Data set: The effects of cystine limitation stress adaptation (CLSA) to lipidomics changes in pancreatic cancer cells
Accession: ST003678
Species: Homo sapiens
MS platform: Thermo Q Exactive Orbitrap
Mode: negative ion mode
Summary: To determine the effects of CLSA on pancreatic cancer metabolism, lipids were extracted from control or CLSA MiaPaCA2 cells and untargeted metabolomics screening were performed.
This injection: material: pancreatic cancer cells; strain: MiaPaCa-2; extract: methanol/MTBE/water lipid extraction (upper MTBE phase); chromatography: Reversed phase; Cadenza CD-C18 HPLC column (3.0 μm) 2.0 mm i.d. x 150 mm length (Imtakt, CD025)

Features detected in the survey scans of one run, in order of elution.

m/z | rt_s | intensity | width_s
714.4752 | 768 | 1.4e5 | 9
190.0153 | 768 | 7.8e4 | 36
452.9232 | 768 | 7.0e4 | 54
349.1871 | 768 | 5.9e4 | 46
199.1347 | 768 | 5.8e4 | 34
293.1243 | 768 | 5.0e4 | 42
620.5035 | 770 | 8.7e4 | 63
579.2669 | 770 | 6.4e4 | 12
221.0671 | 770 | 5.9e4 | 63
186.0860 | 770 | 5.7e4 | 72
746.5007 | 773 | 5.4e4 | 15
307.0024 | 773 | 5.3e4 | 11
860.5722 | 775 | 7.2e4 | 14
211.1346 | 775 | 6.1e4 | 109
156.9818 | 775 | 5.4e4 | 12
735.4854 | 778 | 1.5e5 | 16
582.4153 | 778 | 1.1e5 | 10
433.0119 | 778 | 5.6e4 | 24
733.4695 | 778 | 5.6e4 | 10
269.1759 | 778 | 5.3e4 | 42
445.1333 | 778 | 5.2e4 | 60
371.1346 | 778 | 5.1e4 | 56
189.9322 | 780 | 5.7e4 | 68
560.3348 | 783 | 3.8e5 | 11
369.3016 | 783 | 2.0e5 | 14
696.3123 | 783 | 8.6e4 | 9
447.1494 | 783 | 5.9e4 | 17
628.3236 | 785 | 1.9e5 | 11
472.8826 | 785 | 8.2e4 | 25
529.2283 | 785 | 6.5e4 | 11
517.1914 | 785 | 6.0e4 | 44
323.1351 | 785 | 5.9e4 | 103
341.1608 | 785 | 5.7e4 | 39
212.9799 | 785 | 5.5e4 | 27
915.5297 | 787 | 9.7e4 | 9
503.1751 | 787 | 8.1e4 | 88
401.1070 | 787 | 7.7e4 | 88
561.2190 | 787 | 7.3e4 | 61
473.1652 | 787 | 6.6e4 | 62
311.2230 | 787 | 5.8e4 | 63
417.1398 | 787 | 5.5e4 | 31
449.2396 | 787 | 5.3e4 | 27
527.3952 | 789 | 1.1e5 | 12
563.2723 | 789 | 8.6e4 | 31
583.2617 | 789 | 5.9e4 | 18
247.0009 | 789 | 5.1e4 | 40
409.3117 | 792 | 5.0e5 | 12
766.5289 | 792 | 1.5e5 | 14
837.4836 | 792 | 1.0e5 | 12
563.2351 | 792 | 6.8e4 | 39
385.1122 | 792 | 6.6e4 | 52
150.0569 | 795 | 5.1e4 | 53
808.5394 | 797 | 5.0e5 | 11
792.5449 | 797 | 4.3e5 | 14
834.5546 | 797 | 3.4e5 | 27
362.1542 | 797 | 7.4e4 | 23
884.5709 | 797 | 5.7e4 | 33
319.0025 | 797 | 5.2e4 | 31
307.0025 | 797 | 4.9e4 | 20
577.2510 | 799 | 5.7e4 | 15
487.0205 | 799 | 5.6e4 | 18
335.0142 | 799 | 5.1e4 | 25
842.5616 | 803 | 1.3e5 | 11
623.2952 | 803 | 6.1e4 | 23
219.1031 | 803 | 5.6e4 | 23
259.1550 | 803 | 5.2e4 | 64
383.0152 | 803 | 5.0e4 | 15
639.2378 | 806 | 1.7e5 | 11
301.2386 | 806 | 5.3e4 | 14
232.0911 | 806 | 5.0e4 | 30
415.0214 | 806 | 4.9e4 | 71
355.2858 | 807 | 2.5e5 | 10
323.2959 | 807 | 1.3e5 | 17
291.1451 | 807 | 1.1e5 | 40
269.1396 | 807 | 7.7e4 | 19
673.4504 | 807 | 6.6e4 | 47
183.1033 | 807 | 6.3e4 | 36
271.0010 | 807 | 6.1e4 | 33
248.0859 | 807 | 6.1e4 | 11
579.3037 | 807 | 5.1e4 | 35
309.2801 | 810 | 3.7e5 | 13
428.1881 | 810 | 1.3e5 | 14
482.1882 | 810 | 1.2e5 | 19
440.1778 | 810 | 1.2e5 | 17
435.2241 | 810 | 1.1e5 | 16
450.1623 | 810 | 9.8e4 | 22
275.1500 | 810 | 9.4e4 | 60
565.2515 | 810 | 9.3e4 | 139
249.0982 | 810 | 9.2e4 | 33
301.1658 | 810 | 9.2e4 | 27
492.2087 | 810 | 9.2e4 | 17
226.9665 | 810 | 9.0e4 | 45
202.0809 | 810 | 8.6e4 | 41
538.2544 | 810 | 8.6e4 | 33
399.1666 | 810 | 8.5e4 | 28
257.0668 | 810 | 8.0e4 | 19
189.9323 | 810 | 7.9e4 | 24
423.3274 | 810 | 7.8e4 | 25
507.2450 | 810 | 7.8e4 | 55
319.0390 | 810 | 6.4e4 | 44
222.9656 | 810 | 5.9e4 | 17
381.1772 | 810 | 5.1e4 | 22
453.1981 | 810 | 4.8e4 | 63
204.9736 | 813 | 4.4e5 | 12
712.4599 | 813 | 4.3e5 | 17
161.0464 | 813 | 4.0e5 | 14
452.1776 | 813 | 3.6e5 | 14
189.0412 | 813 | 3.1e5 | 14
159.9764 | 813 | 3.0e5 | 14
289.0930 | 813 | 3.0e5 | 16
403.1979 | 813 | 2.9e5 | 43
215.0567 | 813 | 2.7e5 | 19
350.1096 | 813 | 2.7e5 | 14
229.0720 | 813 | 2.7e5 | 14
255.0877 | 813 | 2.6e5 | 22
408.1516 | 813 | 2.5e5 | 16
245.0668 | 813 | 2.4e5 | 16
325.3115 | 813 | 2.3e5 | 16
378.1406 | 813 | 2.3e5 | 14
175.0619 | 813 | 2.3e5 | 16
436.1817 | 813 | 2.2e5 | 16
505.2657 | 813 | 2.2e5 | 12
771.4640 | 813 | 2.1e5 | 24
220.9685 | 813 | 2.1e5 | 16
443.2234 | 813 | 2.0e5 | 9
394.1357 | 813 | 2.0e5 | 17
437.2034 | 813 | 2.0e5 | 14
156.9818 | 813 | 1.9e5 | 12
264.9344 | 813 | 1.9e5 | 27
465.2341 | 813 | 1.9e5 | 14
549.2548 | 813 | 1.8e5 | 17
451.1827 | 813 | 1.7e5 | 22
301.0931 | 813 | 1.7e5 | 16
396.1516 | 813 | 1.7e5 | 14
385.1880 | 813 | 1.6e5 | 16
480.2093 | 813 | 1.5e5 | 17
496.2040 | 813 | 1.5e5 | 22
285.0981 | 813 | 1.5e5 | 19
231.0514 | 813 | 1.5e5 | 14
241.0721 | 813 | 1.5e5 | 19
510.2196 | 813 | 1.5e5 | 17
519.2073 | 813 | 1.5e5 | 17
422.1672 | 813 | 1.5e5 | 16
345.1194 | 813 | 1.4e5 | 28
380.1565 | 813 | 1.4e5 | 19
421.1720 | 813 | 1.4e5 | 85
392.1559 | 813 | 1.4e5 | 19
164.9578 | 813 | 1.3e5 | 14
334.1144 | 813 | 1.3e5 | 14
700.4596 | 813 | 1.3e5 | 17
464.1779 | 813 | 1.3e5 | 12
553.2499 | 813 | 1.3e5 | 37
503.2497 | 813 | 1.3e5 | 14
165.0201 | 813 | 1.2e5 | 12
225.0773 | 813 | 7.1e4 | 59
153.0567 | 813 | 6.8e4 | 24
293.1760 | 813 | 6.8e4 | 63
303.0079 | 813 | 6.5e4 | 52
371.3168 | 813 | 6.5e4 | 19
509.2607 | 813 | 6.1e4 | 29
551.2346 | 813 | 6.0e4 | 22
357.1189 | 813 | 6.0e4 | 63
535.2760 | 813 | 5.9e4 | 25
258.1064 | 813 | 5.7e4 | 22
301.0119 | 813 | 5.2e4 | 53
316.9482 | 816 | 4.5e5 | 67
259.0823 | 816 | 3.2e5 | 22
333.1558 | 816 | 3.1e5 | 266
454.1935 | 816 | 2.2e5 | 16
746.5008 | 816 | 2.0e5 | 26
352.1252 | 816 | 1.9e5 | 16
377.1821 | 816 | 1.8e5 | 27
466.1936 | 816 | 1.7e5 | 19
313.1295 | 816 | 1.7e5 | 22
393.1771 | 816 | 1.7e5 | 19
329.1245 | 816 | 1.6e5 | 53
425.1591 | 816 | 1.6e5 | 19
508.2037 | 816 | 1.6e5 | 16
364.1253 | 816 | 1.4e5 | 16
489.2348 | 816 | 1.4e5 | 14
465.1981 | 816 | 1.4e5 | 39
387.2029 | 816 | 1.3e5 | 16
216.0963 | 816 | 1.3e5 | 16
424.1465 | 816 | 1.2e5 | 17
287.1501 | 816 | 1.2e5 | 38
338.1095 | 816 | 1.2e5 | 9
526.2141 | 816 | 1.2e5 | 17
241.0335 | 816 | 1.2e5 | 24
247.1189 | 816 | 1.2e5 | 40
394.9766 | 816 | 1.1e5 | 30
277.1295 | 816 | 1.1e5 | 17
406.1358 | 816 | 6.9e4 | 12
468.1727 | 816 | 6.8e4 | 14
283.1552 | 816 | 6.2e4 | 25
315.1814 | 816 | 6.0e4 | 72
357.1921 | 816 | 5.8e4 | 57
238.9320 | 816 | 5.7e4 | 14
451.2190 | 816 | 5.3e4 | 74
483.0451 | 816 | 4.9e4 | 27
219.0878 | 819 | 1.0e5 | 27
